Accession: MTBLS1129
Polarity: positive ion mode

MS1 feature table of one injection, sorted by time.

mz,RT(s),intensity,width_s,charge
186.981,442,3.2e3,18,-
142.979,442,6.5e3,14,-
225.911,442,5.8e3,18,-
344.259,442,3.4e3,4,-
552.327,442,7.0e3,12,-
412.778,442,3.5e3,19,-
399.769,443,8.1e3,19,-
134.118,443,6.1e3,17,-
125.086,443,6.6e3,11,-
100.511,444,3.1e3,30,-
400.271,444,3.7e3,8,-
410.762,444,3.6e3,15,-
361.235,444,1.0e4,17,1
371.264,444,9.9e3,20,-
185.115,444,3.6e3,19,-
496.340,444,2.8e4,4,1
735.417,444,1.9e4,3,1
478.327,444,9.6e3,22,1
184.986,444,8.6e3,18,-
428.335,444,5.3e3,11,1
518.320,444,5.2e3,3,1
472.361,444,4.3e3,9,-
265.650,445,3.6e3,3,-
538.386,446,2.0e4,3,1
560.371,447,8.7e3,4,1
259.170,447,4.9e3,3,-
774.542,447,4.1e3,16,-
452.170,447,3.6e3,5,-
329.577,448,1.4e4,2,-
293.225,448,1.4e4,3,1
753.522,448,9.7e3,7,-
435.181,448,9.4e3,5,1
717.414,448,7.9e3,3,1
383.166,448,7.2e3,3,1
755.535,448,5.8e3,5,-
782.852,448,5.3e3,3,-
269.227,448,4.7e3,3,-
215.181,448,4.6e3,2,-
453.160,448,3.5e3,6,-
273.183,448,3.5e3,3,-
723.495,448,3.4e3,3,-
283.206,448,3.4e3,3,-
540.340,448,1.0e4,3,1
735.388,448,7.0e3,2,-
247.167,448,4.8e3,5,-
128.061,448,4.6e3,3,-
813.552,448,4.4e3,7,-
115.054,448,4.2e3,3,-
382.164,448,3.6e3,3,-
522.356,449,1.6e4,4,1
502.328,449,7.1e3,5,1
562.421,449,7.0e3,4,1
544.334,449,3.6e3,3,-
491.274,450,1.0e4,3,-
564.402,450,7.8e3,4,-
679.416,450,4.0e3,3,1
504.342,450,5.0e3,13,-
383.279,450,3.9e3,16,-
149.081,450,3.8e3,18,-
586.381,450,3.2e3,4,-
125.084,450,6.0e3,7,-
338.346,450,9.0e3,4,-
280.099,450,7.9e3,4,-
310.312,450,7.2e3,5,-
151.034,450,5.4e3,1,-
428.336,451,4.1e3,4,1
889.526,451,3.2e3,4,-
256.263,451,2.5e4,4,1
343.286,451,1.0e4,18,-
546.484,451,4.1e3,15,-
445.335,451,3.2e3,16,-
560.377,451,4.0e3,3,-
915.542,451,3.6e3,8,1
146.980,452,4.6e3,31,-
378.299,452,3.8e3,9,-
639.282,452,6.6e3,11,1
293.178,452,5.8e3,3,-
381.299,452,3.4e3,3,-
352.177,452,1.8e4,3,1
219.210,452,1.7e4,3,-
311.151,452,1.6e4,2,1
334.205,452,7.6e3,3,1
318.228,452,6.0e3,3,1
255.232,452,5.4e3,3,-
385.346,452,3.4e3,4,-
796.545,453,9.0e3,2,-
368.199,453,2.6e4,3,2
159.076,453,1.9e4,3,1
377.185,453,1.4e4,3,2
753.360,453,1.0e4,2,1
378.183,453,6.7e3,3,2
360.210,453,5.7e3,3,2
585.324,453,5.0e3,4,-
490.219,453,3.4e3,3,-
473.411,454,2.6e4,2,-
325.139,454,9.8e3,3,1
529.254,454,8.4e3,3,1
721.557,454,3.8e3,3,-
735.675,454,1.9e4,3,-
804.397,454,9.0e3,3,1
